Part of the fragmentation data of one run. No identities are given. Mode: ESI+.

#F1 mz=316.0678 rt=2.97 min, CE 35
304.7580=57
218.9943=59
173.0448=59
159.0283=100
135.8982=49
131.9626=56
62.9196=60

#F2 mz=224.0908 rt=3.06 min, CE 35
113.0543=70
113.0479=16
112.0512=100
95.0245=3

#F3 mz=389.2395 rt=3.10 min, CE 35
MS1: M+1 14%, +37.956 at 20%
239.2350=26
169.9162=30
86.0971=44
81.9132=26
72.0813=100

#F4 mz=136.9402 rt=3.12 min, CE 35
119.0357=100
112.9475=32
110.0353=97
95.0858=37
94.0403=70
81.0703=50
66.0497=37

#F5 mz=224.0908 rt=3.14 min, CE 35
113.0543=69
113.0479=17
112.0512=100
95.0245=4

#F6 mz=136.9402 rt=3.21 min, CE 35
119.0355=100
110.0353=72
94.0404=71
81.0700=38

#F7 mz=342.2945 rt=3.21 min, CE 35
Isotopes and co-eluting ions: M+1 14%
285.2212=8
231.2522=100
230.2488=43
202.9620=8
190.0345=7
157.1099=7
83.8771=7
74.9402=7
74.9302=7
57.0700=8

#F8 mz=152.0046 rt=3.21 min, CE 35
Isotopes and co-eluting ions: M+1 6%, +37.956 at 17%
144.8443=78
126.3540=90
111.2108=81
96.7432=86
90.0474=73
84.4355=78
77.4728=100
61.6032=83
58.8323=85
57.5280=79
52.4418=73
52.2945=69

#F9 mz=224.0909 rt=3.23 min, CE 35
113.0543=63
113.0479=16
112.0512=100
96.0279=2
95.0245=4

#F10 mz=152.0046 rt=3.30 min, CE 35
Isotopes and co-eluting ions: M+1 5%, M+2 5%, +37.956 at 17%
144.1052=92
118.0194=100
66.0769=88
52.0129=88

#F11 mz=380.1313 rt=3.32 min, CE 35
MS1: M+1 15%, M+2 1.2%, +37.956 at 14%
137.0464=100
112.8963=9
112.0511=46

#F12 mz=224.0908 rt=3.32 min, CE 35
178.0729=2
113.0542=67
113.0478=19
112.0511=100
95.0242=3

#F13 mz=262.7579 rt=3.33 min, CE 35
215.9559=18
209.2240=18
152.1309=17
114.8939=37
112.8961=100
79.9697=20
73.0833=17
60.0528=17
59.0494=54

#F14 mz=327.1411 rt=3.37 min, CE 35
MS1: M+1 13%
137.0465=4
59.0608=100

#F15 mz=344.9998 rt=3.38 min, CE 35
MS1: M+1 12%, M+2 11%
345.0011=100
327.2428=15
313.6883=13
284.3459=12
212.9584=32
134.1068=12
87.0086=12
82.0202=11

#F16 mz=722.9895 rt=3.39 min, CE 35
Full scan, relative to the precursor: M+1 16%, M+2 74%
705.7971=3
697.6368=3
544.6155=3
503.7030=3
495.2317=3
418.9336=20
345.0006=31
307.0451=100
208.0078=4
175.0021=8
154.8618=3
150.0050=4
149.9945=5
112.8959=6
63.0139=3

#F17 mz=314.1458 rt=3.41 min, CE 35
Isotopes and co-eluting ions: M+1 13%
137.0464=100

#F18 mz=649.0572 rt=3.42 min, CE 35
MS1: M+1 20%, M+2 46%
380.9791=3
345.0010=34
307.0452=8
112.8963=100

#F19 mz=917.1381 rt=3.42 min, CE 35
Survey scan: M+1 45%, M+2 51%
613.0833=3
380.9777=20
380.9508=2
345.0011=80
307.0452=14
212.9585=2
112.8963=100

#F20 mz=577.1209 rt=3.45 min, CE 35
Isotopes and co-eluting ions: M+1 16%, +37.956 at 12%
499.5848=2
309.0431=100
308.0488=31
307.0453=28
177.0003=11
176.0060=3
175.0023=4

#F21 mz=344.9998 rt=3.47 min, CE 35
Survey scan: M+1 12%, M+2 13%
345.0020=100
338.7218=15
212.9581=27
126.0915=17
72.1028=14
63.9849=16
51.0025=14

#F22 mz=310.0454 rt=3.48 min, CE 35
300.0907=7
295.8794=7
267.7732=7
239.7261=7
217.1907=7
177.0007=7
165.0837=7
137.0464=100
71.0019=6
54.9066=6

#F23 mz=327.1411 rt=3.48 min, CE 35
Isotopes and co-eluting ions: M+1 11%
137.0462=4
59.0608=100

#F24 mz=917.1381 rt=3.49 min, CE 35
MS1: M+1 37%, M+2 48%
613.0840=4
380.9782=20
345.0012=90
307.0451=15
212.9579=3
112.8963=100

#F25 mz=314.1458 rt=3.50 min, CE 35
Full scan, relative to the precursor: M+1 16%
137.0464=100
136.0621=3

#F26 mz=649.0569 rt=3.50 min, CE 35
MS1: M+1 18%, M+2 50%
345.0014=35
307.0456=8
112.8962=100

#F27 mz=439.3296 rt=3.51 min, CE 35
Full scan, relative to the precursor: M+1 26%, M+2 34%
202.1809=100
102.0919=15
62.0604=4

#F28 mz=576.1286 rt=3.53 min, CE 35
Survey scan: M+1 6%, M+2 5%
309.0434=2
308.0484=60
307.0451=100
175.0022=12

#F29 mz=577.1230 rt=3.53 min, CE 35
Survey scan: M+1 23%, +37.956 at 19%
309.0431=100
308.0488=28
307.0454=31
177.0005=10
175.0018=7

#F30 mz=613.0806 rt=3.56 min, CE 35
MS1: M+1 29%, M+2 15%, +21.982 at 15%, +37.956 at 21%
345.0013=100
212.9584=7

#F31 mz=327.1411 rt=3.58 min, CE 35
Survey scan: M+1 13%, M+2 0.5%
137.0464=4
59.0608=100

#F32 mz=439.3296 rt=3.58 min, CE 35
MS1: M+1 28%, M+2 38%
307.0451=6
233.1688=5
202.1808=100
182.9734=5
175.0398=5
174.9010=5
102.0916=9
68.9710=4

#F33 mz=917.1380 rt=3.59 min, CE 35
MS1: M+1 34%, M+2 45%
380.9783=20
345.0012=80
307.0450=14
212.9584=4
112.8963=100

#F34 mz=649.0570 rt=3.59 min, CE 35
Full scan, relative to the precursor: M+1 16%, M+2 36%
380.9772=3
345.0013=35
307.0452=11
112.8963=100

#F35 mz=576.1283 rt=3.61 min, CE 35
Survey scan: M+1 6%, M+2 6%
309.0442=2
308.0486=58
307.0452=100
176.0058=2
175.0023=12

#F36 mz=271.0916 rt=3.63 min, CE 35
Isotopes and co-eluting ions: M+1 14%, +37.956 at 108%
139.0514=14
139.0463=4
138.0496=34
138.0433=8
137.0464=100
119.0354=2
110.0353=2

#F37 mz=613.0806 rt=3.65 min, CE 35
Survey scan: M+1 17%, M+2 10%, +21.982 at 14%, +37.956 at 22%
345.0012=100
212.9584=8

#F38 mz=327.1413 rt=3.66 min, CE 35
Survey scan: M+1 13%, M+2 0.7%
137.0464=5
59.0608=100

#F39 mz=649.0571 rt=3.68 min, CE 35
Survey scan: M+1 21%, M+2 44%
617.2080=2
380.9774=3
345.0011=40
307.0453=14
219.2068=2
212.9588=2
112.8963=100

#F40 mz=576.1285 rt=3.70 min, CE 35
308.0483=58
307.0451=100
176.0056=2
175.0023=9

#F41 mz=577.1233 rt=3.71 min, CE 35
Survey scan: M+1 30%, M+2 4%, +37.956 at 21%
309.0430=100
308.0484=30
307.0451=28
177.0000=10
175.0022=6
120.8949=4
112.9635=4
91.0908=4
63.9986=4

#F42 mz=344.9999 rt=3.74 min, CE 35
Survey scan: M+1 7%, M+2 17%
345.0012=100
212.9585=23
203.1647=20
152.8715=22
104.9433=19
96.0847=20
61.9192=17
51.0541=21

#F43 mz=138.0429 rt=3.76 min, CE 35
138.0432=100
120.0391=66
119.0355=54
111.0385=81
111.0322=29
110.0352=85
101.8595=27
95.0434=29
94.0404=62
75.0071=27
56.0133=73
55.0293=43

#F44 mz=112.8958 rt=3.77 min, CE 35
112.8960=100
94.9857=49
53.0227=51

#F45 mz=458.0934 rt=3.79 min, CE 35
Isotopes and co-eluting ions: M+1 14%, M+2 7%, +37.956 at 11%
447.9596=4
307.0451=39
269.7797=5
260.2391=4
227.0946=4
226.8084=4
190.0132=100
157.8798=4
148.0602=4
112.8961=4

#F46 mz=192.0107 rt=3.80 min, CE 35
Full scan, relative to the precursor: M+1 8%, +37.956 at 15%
156.7734=92
145.5429=81
142.4511=90
84.0046=92
83.1486=100
70.3340=78
64.4090=84
58.1545=97
56.0998=77
55.8996=75

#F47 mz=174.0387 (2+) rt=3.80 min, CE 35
313.8220=13
285.3449=15
263.9324=14
231.0037=12
174.0391=100
165.9333=13
142.5761=13
108.0719=12
100.4765=13
100.0762=19
92.6831=13
84.0672=14
81.5515=15
80.2232=13
75.0577=14
60.0277=13
55.2602=12
51.9173=14

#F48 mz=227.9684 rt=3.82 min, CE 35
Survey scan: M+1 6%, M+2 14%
227.9697=100
212.7805=62
117.9395=71
81.0831=61
72.0760=68
72.0448=62
50.9026=64

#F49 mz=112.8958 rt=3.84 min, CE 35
112.8961=100
102.8788=78
64.9743=87
51.9445=74

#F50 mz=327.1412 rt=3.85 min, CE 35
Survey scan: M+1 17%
207.8532=11
142.0488=10
63.0692=10
59.0608=100

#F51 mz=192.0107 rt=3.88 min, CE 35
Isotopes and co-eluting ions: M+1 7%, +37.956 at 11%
173.5474=100
138.8608=27
130.5116=24
108.9236=25
91.0545=42
67.3470=21
61.1460=22

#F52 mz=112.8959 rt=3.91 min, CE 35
112.8960=100
95.0246=83

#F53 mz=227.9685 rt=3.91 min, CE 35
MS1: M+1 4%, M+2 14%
227.9702=100
109.8555=80
50.9587=76

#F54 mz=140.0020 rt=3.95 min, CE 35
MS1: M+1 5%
118.9037=65
85.9738=67
71.0499=59
69.0339=100
55.9138=65

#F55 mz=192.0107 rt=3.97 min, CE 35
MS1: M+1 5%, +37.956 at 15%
136.1328=76
107.0687=77
91.0546=100
79.0295=87

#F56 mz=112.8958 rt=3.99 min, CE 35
112.8961=100
95.0247=54
76.0370=42

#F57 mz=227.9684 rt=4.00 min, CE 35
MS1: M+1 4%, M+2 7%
173.5352=100
120.5591=25
107.3891=25
102.0162=26
93.9040=24
78.3165=27
75.8443=25
75.6606=26
68.6438=22

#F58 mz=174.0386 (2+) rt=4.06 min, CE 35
310.6297=37
268.4376=40
229.4970=38
226.9868=37
226.6492=34
209.2093=36
183.9075=37
174.0390=100
149.4073=33
100.7059=31
79.6061=38
74.7710=32
73.5393=37
69.3960=32
59.9071=31
55.7334=33
55.3884=32
55.1911=42

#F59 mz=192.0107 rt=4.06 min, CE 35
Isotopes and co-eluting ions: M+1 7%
137.1333=63
131.0237=69
116.9986=67
91.0545=100
88.9911=65
61.9035=64
57.9106=67

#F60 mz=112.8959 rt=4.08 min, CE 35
112.8959=100
95.0243=70
54.9436=26

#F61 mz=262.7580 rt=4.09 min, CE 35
241.7262=7
239.1997=7
139.0071=6
128.1217=6
114.8937=34
112.8963=100
111.8755=6
59.0494=14

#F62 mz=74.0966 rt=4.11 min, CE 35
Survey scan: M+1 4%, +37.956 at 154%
74.0969=100
70.0746=5

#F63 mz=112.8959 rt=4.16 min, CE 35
112.8960=100
95.0243=82
87.0391=38
62.0822=33
55.9324=33

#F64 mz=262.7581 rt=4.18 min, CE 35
114.8936=54
112.8963=100
107.1348=7
84.0937=8
59.0494=15

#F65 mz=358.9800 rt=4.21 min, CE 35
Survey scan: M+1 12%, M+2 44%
358.9818=73
275.9449=9
229.9732=18
192.8259=12
116.0534=100
114.8934=12
88.0220=85
74.8968=9
74.0688=11
69.9827=9
55.0200=10
50.9892=10

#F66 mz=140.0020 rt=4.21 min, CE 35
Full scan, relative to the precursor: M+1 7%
121.0400=100
93.0450=72
69.0338=61

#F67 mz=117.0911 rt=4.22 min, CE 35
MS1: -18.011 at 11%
77.9178=12
72.0812=100
72.0447=47
70.0655=16

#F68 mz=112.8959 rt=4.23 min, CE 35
112.8961=99
95.0243=100

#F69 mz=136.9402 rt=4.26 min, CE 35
119.0357=98
115.0117=37
110.0353=100
94.0404=74
82.0403=68
81.0702=83
55.0293=55

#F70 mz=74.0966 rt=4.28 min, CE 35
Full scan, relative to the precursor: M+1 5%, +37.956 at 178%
74.0969=100
62.6641=6
59.4610=7

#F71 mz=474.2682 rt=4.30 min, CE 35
468.0816=5
458.4901=5
436.2290=5
364.2343=4
341.7849=5
155.8892=5
118.8995=5
114.8935=11
112.8960=13
71.0075=4
66.9577=5
63.9729=4
60.0641=7
59.0608=100
53.9082=4

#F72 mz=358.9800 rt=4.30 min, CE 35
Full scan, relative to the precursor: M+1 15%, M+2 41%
358.9816=63
295.7386=8
258.8387=9
235.0687=10
232.9778=8
173.9917=14
123.9967=9
116.0534=100
114.8932=13
88.0220=61
83.0573=9
59.9905=17

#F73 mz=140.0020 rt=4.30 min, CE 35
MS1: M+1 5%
102.0225=92
70.9272=77
69.0338=100
55.9347=80

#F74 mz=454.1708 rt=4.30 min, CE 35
454.1728=100
317.1264=11
313.2760=11
149.9961=18
149.9808=12
114.8936=18
112.8961=44
69.0433=10

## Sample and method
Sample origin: Vibrio cholerae
Acquired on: Thermo Fusion Orbitrap
Study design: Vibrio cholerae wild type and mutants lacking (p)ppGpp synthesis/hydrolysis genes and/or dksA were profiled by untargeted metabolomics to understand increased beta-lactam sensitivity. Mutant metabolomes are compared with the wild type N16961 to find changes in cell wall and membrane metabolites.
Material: bacterial cells
Method: hilic pos
Strain: N16961 background
This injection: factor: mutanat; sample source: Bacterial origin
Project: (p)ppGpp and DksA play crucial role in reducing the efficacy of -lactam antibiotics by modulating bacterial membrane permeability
